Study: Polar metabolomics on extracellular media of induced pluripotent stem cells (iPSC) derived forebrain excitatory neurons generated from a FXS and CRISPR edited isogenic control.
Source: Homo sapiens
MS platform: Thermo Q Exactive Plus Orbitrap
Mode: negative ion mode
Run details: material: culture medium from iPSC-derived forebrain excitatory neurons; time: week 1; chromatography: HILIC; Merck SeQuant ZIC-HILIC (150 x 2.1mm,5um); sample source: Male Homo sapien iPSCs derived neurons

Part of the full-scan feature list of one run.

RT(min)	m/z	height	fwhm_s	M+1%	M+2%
3.48	162.041	5.1e4	9	-	-
3.48	99.008	4.9e4	13	-	-
3.48	204.052	4.8e4	9	-	-
3.48	163.025	4.6e4	9	-	-
3.48	221.068	4.0e4	46	-	-
3.48	261.111	3.5e4	4	-	-
3.48	298.106	3.5e4	4	-	-
3.48	254.080	3.4e4	4	-	-
3.51	197.057	8.7e4	65	-	-
3.51	126.019	8.1e4	49	-	-
3.51	147.075	4.7e4	9	-	-
3.53	200.057	2.2e5	170	-	-
3.53	206.046	8.9e4	86	-	-
3.53	129.045	6.6e4	20	-	-
3.53	121.003	6.2e4	51	-	-
3.53	226.084	6.1e4	65	-	-
3.53	166.017	5.3e4	12	-	-
3.53	221.104	5.0e4	7	-	-
3.53	111.044	4.2e4	9	-	-
3.53	220.101	3.5e4	9	-	-
3.53	232.120	3.4e4	4	-	-
3.53	228.100	3.4e4	4	-	-
3.56	192.077	5.8e4	64	-	-
3.56	120.032	5.5e4	28	-	-
3.56	280.095	5.0e4	14	-	-
3.56	233.104	3.8e4	7	-	-
3.56	203.076	3.8e4	6	-	-
3.56	286.141	3.2e4	29	-	-
3.58	176.065	4.6e4	10	-	-
3.58	165.018	3.7e4	6	-	-
3.60	214.092	4.9e4	13	-	-
3.60	95.979	4.0e4	12	-	-
3.60	217.109	3.2e4	7	-	-
3.63	110.071	5.6e4	13	-	-
3.63	168.077	5.5e4	19	-	-
3.63	152.082	5.4e4	28	-	-
3.63	204.052	4.8e4	35	-	-
3.63	123.038	4.6e4	14	-	-
3.63	262.085	3.2e4	23	-	-
3.65	180.041	5.6e4	19	-	-
3.65	194.056	4.7e4	10	-	-
3.65	182.056	4.3e4	17	-	-
3.65	154.025	4.0e4	9	-	-
3.68	71.012	4.9e4	26	-	-
3.68	179.093	4.3e4	10	-	-
3.68	205.109	4.1e4	6	-	-
3.68	151.039	4.0e4	9	-	-
3.68	188.939	3.5e4	6	-	-
3.70	176.046	1.7e5	169	-	-
3.70	100.984	7.5e4	108	-	-
3.70	122.966	5.2e4	22	-	-
3.70	162.041	4.4e4	19	-	-
3.72	117.020	2.5e5	30	-	-
3.72	115.029	1.4e5	166	-	-
3.72	231.100	7.9e4	6	-	-
3.72	282.111	7.7e4	127	-	-
3.72	141.020	7.6e4	10	-	-
3.72	171.030	7.0e4	6	-	-
3.72	296.127	7.0e4	7	-	-
3.72	201.041	6.8e4	81	-	-
3.72	163.112	6.7e4	130	-	-
3.72	258.100	6.4e4	6	-	-
3.72	254.116	5.8e4	13	-	-
3.72	166.017	5.7e4	25	-	-
3.72	259.095	5.5e4	46	-	-
3.72	145.059	5.4e4	25	-	-
3.72	174.086	5.4e4	14	-	-
3.72	151.014	4.5e4	12	-	-
3.72	252.089	4.3e4	17	-	-
3.72	256.095	4.2e4	10	-	-
3.72	167.045	4.2e4	6	-	-
3.72	144.044	4.0e4	7	-	-
3.72	145.015	3.9e4	7	-	-
3.72	211.062	3.5e4	9	-	-
3.72	292.096	3.3e4	4	-	-
3.72	323.138	3.1e4	4	-	-
3.72	254.068	3.1e4	4	-	-
3.72	321.122	3.0e4	20	-	-
3.75	93.044	2.1e5	22	-	-
3.75	72.008	6.4e4	65	-	-
3.75	112.003	4.4e4	22	-	-
3.75	143.070	4.3e4	7	-	-
3.75	103.029	3.7e4	12	-	-
3.77	133.991	1.8e5	16	-	-
3.77	126.030	7.7e4	103	-	-
3.77	112.050	7.2e4	61	-	-
3.77	168.041	6.5e4	64	-	-
3.77	160.087	5.8e4	14	-	-
3.77	188.065	5.3e4	12	-	-
3.77	173.065	5.1e4	20	-	-
3.77	188.046	5.0e4	20	-	-
3.77	134.059	4.1e4	12	-	-
3.77	229.109	3.5e4	6	-	-
3.80	139.014	7.0e4	120	-	-
3.80	164.057	6.4e4	32	-	-
3.80	76.987	6.0e4	9	-	-
3.80	186.067	5.9e4	62	-	-
3.80	153.066	5.6e4	19	-	-
3.80	165.018	5.6e4	23	-	-
3.80	139.061	5.5e4	20	-	-
